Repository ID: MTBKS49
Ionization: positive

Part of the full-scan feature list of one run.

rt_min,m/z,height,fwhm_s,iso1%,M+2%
14.30,245.225,5.3e1,7,-,-
14.31,422.377,2.4e1,7,-,-
14.32,395.253,3.1e1,5,-,-
14.32,108.907,2.3e1,13,-,-
14.32,223.984,2.9e1,14,-,-
14.32,269.172,2.9e1,5,-,-
14.32,297.083,2.5e1,16,-,-
14.35,487.218,2.9e1,2,-,-
14.36,655.269,9.0e1,8,44,-
14.37,328.266,3.6e1,5,-,-
14.37,733.563,3.3e1,12,-,-
14.37,595.452,3.1e1,3,-,-
14.38,242.953,4.9e1,19,-,-
14.38,399.302,3.5e1,5,-,-
14.38,506.180,3.3e1,9,-,-
14.38,671.291,2.5e1,7,-,-
14.38,184.982,7.4e1,25,-,-
14.39,367.187,2.6e1,14,-,-
14.39,607.102,2.4e1,5,-,-
14.39,738.501,2.3e1,9,-,-
14.40,801.504,2.4e1,3,-,-
14.41,443.335,2.7e1,8,-,-
14.41,106.907,2.5e1,3,-,-
14.42,145.956,5.2e1,10,-,-
14.43,653.254,5.1e1,10,-,-
14.43,140.993,4.9e1,16,-,-
14.43,506.185,3.7e1,3,-,-
14.43,757.458,3.2e1,4,-,-
14.43,279.155,2.4e1,3,-,-
14.43,433.261,2.4e1,4,-,-
14.43,328.261,3.5e1,10,-,-
14.43,672.418,3.0e1,4,-,-
14.43,780.539,2.9e1,13,-,-
14.45,338.273,9.8e1,16,-,-
14.46,145.953,3.4e1,11,-,-
14.47,112.514,2.9e1,6,-,-
14.48,245.879,4.2e1,8,-,-
14.48,607.099,2.8e1,3,-,-
14.49,101.965,2.5e1,21,-,-
14.49,297.075,2.3e1,9,-,-
